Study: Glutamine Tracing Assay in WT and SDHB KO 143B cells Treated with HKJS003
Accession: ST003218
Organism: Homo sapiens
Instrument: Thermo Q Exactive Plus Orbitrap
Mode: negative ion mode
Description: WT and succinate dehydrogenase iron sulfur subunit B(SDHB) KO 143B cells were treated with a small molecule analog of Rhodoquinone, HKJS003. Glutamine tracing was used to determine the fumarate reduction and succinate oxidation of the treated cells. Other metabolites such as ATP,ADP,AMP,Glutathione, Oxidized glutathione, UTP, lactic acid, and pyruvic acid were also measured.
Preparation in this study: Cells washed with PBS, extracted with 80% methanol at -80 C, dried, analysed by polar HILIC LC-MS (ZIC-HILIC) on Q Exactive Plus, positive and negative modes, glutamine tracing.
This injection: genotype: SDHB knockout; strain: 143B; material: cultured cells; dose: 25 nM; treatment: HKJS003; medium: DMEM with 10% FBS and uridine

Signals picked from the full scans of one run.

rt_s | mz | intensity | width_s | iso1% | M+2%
217 | 218.103 | 1.9e5 | 29 | - | -
218 | 226.552 | 3.8e5 | 32 | 22 | -
218 | 206.046 | 4.9e4 | 67 | - | -
221 | 248.998 | 6.9e4 | 13 | - | -
222 | 87.044 | 3.2e5 | 431 | - | -
222 | 93.045 | 8.5e4 | 22 | - | -
222 | 159.030 | 6.4e4 | 6 | - | -
224 | 146.965 | 3.7e5 | 76 | - | -
224 | 137.035 | 3.5e5 | 25 | - | -
225 | 85.028 | 3.0e5 | 428 | - | -
225 | 134.048 | 1.2e5 | 64 | - | -
227 | 107.037 | 7.5e4 | 13 | - | -
230 | 129.091 | 3.9e5 | 22 | 12 | -
231 | 219.175 | 4.8e4 | 79 | - | -
233 | 150.055 | 3.4e5 | 15 | 10 | -
233 | 191.082 | 2.5e5 | 19 | - | -
233 | 138.055 | 7.1e4 | 16 | - | -
233 | 345.126 | 5.8e4 | 10 | 18 | -
234 | 162.959 | 1.2e5 | 70 | - | -
234 | 160.062 | 5.6e4 | 10 | - | -
236 | 115.075 | 3.9e5 | 35 | - | -
236 | 122.024 | 1.5e5 | 25 | - | -
236 | 166.050 | 1.3e5 | 17 | - | -
236 | 117.019 | 5.7e4 | 16 | - | -
236 | 159.030 | 5.3e4 | 7 | - | -
236 | 204.913 | 5.0e4 | 32 | - | -
236 | 200.173 | 4.9e4 | 68 | - | -
238 | 107.049 | 5.3e4 | 13 | - | -
240 | 204.066 | 7.6e4 | 15 | - | -
240 | 179.034 | 6.8e4 | 17 | - | -
244 | 252.088 | 2.0e5 | 17 | - | -
244 | 112.016 | 6.4e4 | 13 | - | -
246 | 75.007 | 3.9e5 | 45 | - | -
246 | 114.055 | 2.0e5 | 41 | - | -
246 | 172.994 | 7.4e4 | 10 | - | -
247 | 162.022 | 1.1e5 | 20 | - | -
247 | 151.011 | 9.3e4 | 13 | - | -
250 | 115.014 | 7.4e4 | 12 | - | -
250 | 126.030 | 6.9e4 | 75 | - | -
250 | 151.061 | 6.7e4 | 13 | - | -
